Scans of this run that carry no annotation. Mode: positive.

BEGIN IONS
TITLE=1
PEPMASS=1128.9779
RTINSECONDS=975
155.0699 9
1128.9767 999
END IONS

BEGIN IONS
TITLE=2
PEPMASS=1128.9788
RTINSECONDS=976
155.0699 9
1128.9779 999
END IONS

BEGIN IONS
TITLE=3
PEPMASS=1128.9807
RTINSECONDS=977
1128.4769 849
1128.9777 999
1129.4796 672
END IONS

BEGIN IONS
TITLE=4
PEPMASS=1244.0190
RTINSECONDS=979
1243.5165 803
1244.0178 999
1244.5189 720
END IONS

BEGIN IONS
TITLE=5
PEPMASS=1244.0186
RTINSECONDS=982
1243.5135 773
1244.0153 999
1244.5182 673
END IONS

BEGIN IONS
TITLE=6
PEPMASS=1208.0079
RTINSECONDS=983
1207.5044 807
1208.0057 999
1208.5078 697
END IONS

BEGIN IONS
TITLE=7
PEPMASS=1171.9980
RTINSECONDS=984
1171.4941 864
1171.9954 999
1172.4976 684
END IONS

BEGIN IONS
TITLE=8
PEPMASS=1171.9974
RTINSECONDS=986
1171.4945 899
1171.9955 999
END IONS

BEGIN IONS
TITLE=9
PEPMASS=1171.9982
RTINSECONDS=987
1171.4943 796
1171.9976 999
1172.4978 667
END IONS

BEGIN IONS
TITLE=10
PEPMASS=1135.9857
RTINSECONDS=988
155.0713 31
1135.9855 999
END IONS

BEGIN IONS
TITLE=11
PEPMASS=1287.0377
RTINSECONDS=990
1286.5359 652
1287.0358 999
1287.5365 667
END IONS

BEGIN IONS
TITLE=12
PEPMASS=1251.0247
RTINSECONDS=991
1250.5239 714
1251.0259 999
END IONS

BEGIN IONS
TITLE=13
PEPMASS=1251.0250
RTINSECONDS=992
1250.5214 767
1251.0236 999
END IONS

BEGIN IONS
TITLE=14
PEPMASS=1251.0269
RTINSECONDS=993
1250.5234 822
1251.0264 999
END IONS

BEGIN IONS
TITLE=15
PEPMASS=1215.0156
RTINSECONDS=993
1214.5137 819
1215.0143 999
END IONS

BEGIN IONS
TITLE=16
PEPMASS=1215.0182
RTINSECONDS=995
1214.5133 737
1215.0143 999
1215.5150 669
END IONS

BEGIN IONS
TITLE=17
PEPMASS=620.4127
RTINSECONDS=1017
312.3291 76
540.0065 94
620.4114 999
END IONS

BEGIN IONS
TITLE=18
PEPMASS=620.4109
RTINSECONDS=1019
312.3256 99
540.0078 154
620.4100 999
END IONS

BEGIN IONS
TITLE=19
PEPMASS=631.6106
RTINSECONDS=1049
320.2927 217
334.3081 999
335.3108 176
629.4212 49
END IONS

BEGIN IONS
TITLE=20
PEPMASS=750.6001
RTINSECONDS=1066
301.1407 150
413.2657 999
414.2693 247
415.2720 37
END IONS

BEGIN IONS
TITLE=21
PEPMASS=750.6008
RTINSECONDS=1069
301.1412 125
413.2659 999
414.2694 226
415.2716 32
END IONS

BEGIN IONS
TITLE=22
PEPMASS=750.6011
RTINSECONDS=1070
301.1415 122
413.2660 999
414.2697 223
415.2737 32
END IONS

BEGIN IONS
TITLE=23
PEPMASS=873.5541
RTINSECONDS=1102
617.3160 44
873.5529 999
END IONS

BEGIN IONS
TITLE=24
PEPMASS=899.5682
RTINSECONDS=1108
645.3438 43
899.5673 999
END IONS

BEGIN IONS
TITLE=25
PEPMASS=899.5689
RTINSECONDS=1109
645.3442 34
899.5692 999
END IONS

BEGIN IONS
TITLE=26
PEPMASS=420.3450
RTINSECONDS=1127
114.0911 50
122.0576 216
127.1487 41
149.0230 215
420.3445 999
END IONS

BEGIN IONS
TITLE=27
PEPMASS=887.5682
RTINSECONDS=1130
645.3438 47
887.5692 999
END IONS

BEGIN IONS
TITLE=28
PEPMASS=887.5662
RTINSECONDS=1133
645.3428 55
887.5682 999
END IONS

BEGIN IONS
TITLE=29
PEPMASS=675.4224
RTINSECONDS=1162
200.9532 27
675.4233 999
END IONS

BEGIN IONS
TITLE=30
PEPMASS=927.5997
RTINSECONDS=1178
645.3433 49
685.3765 23
927.6014 999
END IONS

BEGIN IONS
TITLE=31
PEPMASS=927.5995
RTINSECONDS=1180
645.3450 46
646.3496 23
927.6012 999
END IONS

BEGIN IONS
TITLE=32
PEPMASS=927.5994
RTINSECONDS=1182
645.3440 45
927.6018 999
END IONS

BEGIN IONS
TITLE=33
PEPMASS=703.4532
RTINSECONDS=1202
226.9507 45
703.4553 999
END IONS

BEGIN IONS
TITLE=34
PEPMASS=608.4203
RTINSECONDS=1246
200.9514 122
545.4912 58
608.4189 999
END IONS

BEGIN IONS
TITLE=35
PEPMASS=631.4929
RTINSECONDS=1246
319.2229 189
375.2489 56
418.2520 77
474.3129 280
475.3161 67
530.3741 96
586.4362 320
587.4426 132
629.4209 51
631.4893 999
END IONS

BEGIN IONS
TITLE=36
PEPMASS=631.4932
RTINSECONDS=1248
319.2247 184
418.2470 55
474.3110 215
586.4367 236
631.4879 999
END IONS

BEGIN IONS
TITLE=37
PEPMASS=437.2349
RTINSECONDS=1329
88.0761 18
186.1843 31
200.2021 21
214.2168 49
228.2329 12
242.2496 31
270.2791 14
437.2364 999
END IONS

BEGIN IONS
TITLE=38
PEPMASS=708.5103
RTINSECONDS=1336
383.1434 52
439.2051 215
440.2044 51
495.2662 982
496.2696 303
551.3297 493
552.3324 166
607.3915 141
608.3938 63
663.4525 666
664.4553 315
665.4578 59
706.1497 90
706.4820 143
706.8167 122
708.5098 999
END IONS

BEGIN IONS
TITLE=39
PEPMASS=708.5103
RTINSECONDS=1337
439.2027 229
440.2061 54
495.2655 999
496.2690 291
497.2737 36
551.3289 482
552.3318 210
607.3929 127
608.3923 55
663.4517 620
664.4546 277
665.4592 47
706.1457 57
706.4799 88
706.8139 62
708.5093 931
END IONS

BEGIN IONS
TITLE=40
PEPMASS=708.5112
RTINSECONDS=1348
383.1393 49
439.2039 286
440.2074 60
495.2672 999
496.2698 314
497.2739 48
551.3298 476
552.3338 192
553.3401 33
607.3933 136
608.3960 55
663.4537 527
664.4575 233
665.4608 57
706.1489 32
708.5119 768
END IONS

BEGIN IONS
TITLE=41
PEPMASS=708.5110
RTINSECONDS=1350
383.1407 40
439.2039 279
440.2050 60
495.2667 999
496.2714 274
497.2711 43
551.3279 460
552.3325 197
553.3370 33
607.3906 141
608.3951 55
663.4520 665
664.4555 281
665.4598 45
706.4796 32
708.5090 959
END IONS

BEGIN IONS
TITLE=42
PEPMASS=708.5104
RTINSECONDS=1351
383.1407 41
439.2033 295
440.2041 70
495.2655 999
496.2692 310
497.2729 36
551.3280 552
552.3319 167
607.3897 137
608.3926 72
663.4511 736
664.4539 330
665.4553 64
708.5096 987
END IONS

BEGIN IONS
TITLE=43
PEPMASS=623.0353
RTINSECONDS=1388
331.9555 228
393.9698 243
413.9752 232
415.9701 226
455.9878 225
477.9870 353
540.0071 664
558.0150 223
623.0308 999
END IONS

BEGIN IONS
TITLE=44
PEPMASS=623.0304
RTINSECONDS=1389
331.9543 333
393.9699 412
415.9729 215
455.9886 230
475.9933 327
477.9906 355
540.0070 752
558.0185 252
623.0323 999
END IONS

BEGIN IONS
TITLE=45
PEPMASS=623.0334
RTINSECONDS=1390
289.9427 228
290.9265 202
331.9557 222
393.9708 373
413.9742 231
415.9732 243
455.9886 236
475.9941 281
477.9896 450
540.0051 894
558.0205 386
623.0310 999
END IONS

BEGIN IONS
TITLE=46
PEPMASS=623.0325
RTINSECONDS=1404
269.9364 109
289.9438 192
331.9543 209
393.9708 323
413.9754 235
415.9713 174
455.9863 280
475.9925 272
477.9894 510
540.0084 752
558.0151 345
623.0309 999
END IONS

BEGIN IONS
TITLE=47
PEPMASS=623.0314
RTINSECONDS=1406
269.9363 121
289.9444 107
291.9399 116
331.9539 237
351.9612 184
353.9554 135
393.9705 387
395.9655 120
413.9777 240
415.9704 189
455.9881 255
475.9942 285
477.9899 374
540.0061 728
541.0054 132
558.0166 285
623.0298 999
END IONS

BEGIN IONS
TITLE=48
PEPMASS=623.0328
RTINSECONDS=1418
269.9390 99
289.9430 151
290.9279 128
331.9545 241
351.9579 184
373.9658 105
393.9713 339
413.9768 265
415.9707 175
455.9880 298
475.9948 263
477.9906 293
540.0063 712
558.0193 195
623.0337 999
END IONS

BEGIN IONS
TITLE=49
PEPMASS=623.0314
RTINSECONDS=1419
269.9368 124
289.9445 185
291.9397 89
331.9528 273
351.9589 204
393.9715 443
413.9773 236
415.9741 135
455.9875 244
475.9954 292
477.9900 386
540.0063 772
558.0192 294
623.0302 999
END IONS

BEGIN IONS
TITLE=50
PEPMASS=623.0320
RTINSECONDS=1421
125.9919 95
289.9435 132
290.9268 143
291.9378 125
331.9551 248
351.9622 171
373.9648 92
393.9719 350
413.9775 213
415.9736 160
455.9865 246
475.9931 250
477.9902 346
540.0070 786
558.0118 237
623.0314 999
END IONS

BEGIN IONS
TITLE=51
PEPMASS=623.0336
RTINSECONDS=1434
125.9920 106
269.9372 144
289.9441 156
291.9415 131
331.9535 229
351.9594 177
373.9625 93
393.9702 428
413.9790 198
415.9724 186
455.9894 268
457.9812 94
475.9931 294
477.9886 352
540.0051 785
541.0076 92
558.0172 277
623.0285 999
END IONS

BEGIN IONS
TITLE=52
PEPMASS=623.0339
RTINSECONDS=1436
125.9909 96
269.9388 120
289.9434 171
331.9533 220
351.9608 170
393.9718 332
413.9760 239
415.9713 129
455.9876 290
475.9927 257
477.9897 277
540.0060 757
558.0159 209
623.0322 999
END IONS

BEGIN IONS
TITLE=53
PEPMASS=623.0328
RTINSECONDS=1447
331.9552 235
351.9616 201
393.9721 389
413.9778 298
455.9857 223
475.9957 231
477.9870 395
540.0056 788
558.0166 226
623.0317 999
END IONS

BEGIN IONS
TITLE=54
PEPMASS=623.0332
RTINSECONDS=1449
331.9532 290
393.9732 398
413.9806 359
415.9734 257
455.9852 202
475.9966 291
477.9896 595
540.0055 943
623.0310 999
END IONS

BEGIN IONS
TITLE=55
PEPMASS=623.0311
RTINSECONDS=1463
125.9913 266
329.9572 213
331.9546 316
351.9596 239
393.9725 518
413.9748 326
415.9702 252
455.9882 353
475.9952 422
477.9887 447
540.0070 795
558.0162 334
623.0312 999
END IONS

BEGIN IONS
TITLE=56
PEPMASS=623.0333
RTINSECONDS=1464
125.9918 142
331.9551 282
393.9704 377
455.9898 288
475.9954 250
477.9894 475
540.0059 930
558.0150 330
623.0305 999
END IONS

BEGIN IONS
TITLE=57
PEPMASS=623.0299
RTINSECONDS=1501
289.9460 227
331.9539 278
393.9704 368
475.9955 322
477.9893 468
540.0093 572
558.0192 265
623.0300 999
END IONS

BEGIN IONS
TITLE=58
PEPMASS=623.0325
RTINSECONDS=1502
393.9701 513
475.9926 281
477.9869 365
540.0064 722
623.0308 999
END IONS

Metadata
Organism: Burkholderia cenocepacia
Acquired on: impact II
Preparation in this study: Cultures extracted with ethyl acetate or C18 SPE; extracts analysed by UPLC-HRMS/MS on a Bruker impact II in positive mode.
Strain: K56-2
Medium: synthetic CF sputum medium (SCFM2)
Method: positive mode, impact II
Genotype: wild type
Title: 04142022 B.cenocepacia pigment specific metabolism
